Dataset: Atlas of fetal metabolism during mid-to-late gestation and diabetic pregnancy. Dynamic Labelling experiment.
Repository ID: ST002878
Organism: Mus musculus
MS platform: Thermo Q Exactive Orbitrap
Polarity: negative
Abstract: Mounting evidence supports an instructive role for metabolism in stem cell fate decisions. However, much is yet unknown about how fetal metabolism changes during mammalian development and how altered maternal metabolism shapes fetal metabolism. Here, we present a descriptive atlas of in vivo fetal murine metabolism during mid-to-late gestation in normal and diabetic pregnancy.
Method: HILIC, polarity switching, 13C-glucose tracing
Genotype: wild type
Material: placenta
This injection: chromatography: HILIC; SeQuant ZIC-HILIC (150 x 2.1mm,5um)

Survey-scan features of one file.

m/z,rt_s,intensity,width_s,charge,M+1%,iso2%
140.070,601,8.9e4,37,-,-,-
254.033,601,8.0e4,17,-,-,-
232.924,601,7.8e4,28,-,-,-
934.271,601,6.0e4,14,-,-,-
318.094,601,5.6e4,14,-,-,-
272.044,601,5.4e4,14,-,-,-
349.053,601,4.4e4,24,-,-,-
208.934,601,4.4e4,24,-,-,-
925.243,601,3.1e4,21,-,-,-
849.247,601,2.8e4,17,-,-,-
295.966,601,2.6e4,28,-,-,-
215.055,601,2.5e4,71,-,-,-
407.053,601,2.5e4,21,-,-,-
259.012,601,2.4e4,27,-,-,-
298.876,601,2.2e4,41,-,-,-
125.899,601,1.9e4,31,-,-,-
121.039,601,1.9e4,104,-,-,-
750.116,601,1.7e4,14,-,-,-
331.071,601,1.6e4,48,-,-,-
218.910,601,1.5e4,38,-,-,-
288.959,605,1.9e5,14,-,-,-
206.967,605,1.8e5,14,-,-,-
168.980,605,1.7e5,14,-,-,-
366.936,605,1.4e5,18,-,-,-
243.062,605,5.7e4,14,-,-,-
304.918,605,5.2e4,14,-,-,-
228.949,605,5.1e4,21,-,-,-
326.925,605,5.1e4,14,-,-,-
304.944,605,4.9e4,14,-,-,-
162.959,605,4.6e4,38,-,-,-
307.150,605,3.9e4,28,-,-,-
188.938,605,3.9e4,41,-,-,-
370.978,605,3.0e4,17,-,-,-
306.907,605,2.7e4,14,-,-,-
357.106,605,2.6e4,17,-,-,-
322.929,605,2.6e4,17,-,-,-
198.936,605,2.6e4,41,-,-,-
155.946,605,2.5e4,31,-,-,-
174.953,605,2.5e4,31,-,-,-
167.943,605,2.3e4,70,-,-,-
214.939,605,2.2e4,34,-,-,-
300.039,605,2.1e4,27,-,-,-
325.183,605,2.0e4,34,-,-,-
103.002,605,1.9e4,41,-,-,-
156.954,605,1.8e4,28,-,-,-
347.987,605,1.8e4,21,-,-,-
156.943,605,1.7e4,28,-,-,-
264.908,605,1.7e4,34,-,-,-
335.901,605,1.4e4,24,-,-,-
171.959,605,1.3e4,34,-,-,-
145.097,605,1.3e4,24,-,-,-
438.845,605,1.2e4,31,-,-,-
288.083,608,3.1e4,14,-,-,-
236.921,608,2.8e4,34,-,-,-
360.868,608,2.5e4,41,-,-,-
256.895,608,2.1e4,41,-,-,-
258.903,608,1.9e4,38,-,-,-
292.891,608,1.7e4,28,-,-,-
290.029,608,1.3e4,24,-,-,-
122.032,608,1.2e4,21,-,-,-
337.898,608,1.1e4,17,-,-,-
211.996,612,2.4e5,14,-,-,-
390.980,612,1.7e5,14,-,-,-
281.004,612,1.4e5,14,-,-,-
330.022,612,9.8e4,14,-,-,-
312.007,612,9.0e4,14,-,-,-
233.978,612,8.9e4,14,-,-,-
272.883,612,8.8e4,54,-,-,-
200.985,612,6.3e4,17,-,-,-
258.038,612,6.2e4,14,-,-,-
195.905,612,5.5e4,65,-,-,-
389.984,612,4.9e4,11,-,-,-
318.988,612,2.9e4,28,-,-,-
929.297,612,2.8e4,34,-,-,-
320.894,612,2.8e4,34,-,-,-
134.972,612,2.5e4,47,-,-,-
206.949,612,1.9e4,31,-,-,-
244.905,612,1.9e4,28,-,-,-
161.992,612,1.8e4,38,-,-,-
166.060,612,1.5e4,31,-,-,-
138.940,612,1.5e4,24,-,-,-
184.967,612,1.5e4,17,-,-,-
219.939,612,1.3e4,24,-,-,-
272.018,612,1.1e4,17,-,-,-
338.065,615,7.0e4,14,-,-,-
194.939,615,2.9e4,34,-,-,-
138.986,619,2.1e5,13,-,-,-
198.953,619,1.9e5,24,-,-,-
209.975,619,1.6e5,17,-,-,-
289.948,619,1.5e5,17,-,-,-
348.915,619,1.2e5,13,-,-,-
665.067,619,1.1e5,17,1,22,-
236.022,619,1.1e5,13,-,-,-
150.961,619,1.1e5,13,-,-,-
192.961,619,1.0e5,13,-,-,-
290.946,619,8.6e4,13,-,-,-
216.933,619,7.8e4,13,-,-,-
269.942,619,7.7e4,13,-,-,-
228.920,619,7.2e4,13,-,-,-
365.929,619,6.8e4,13,-,-,-
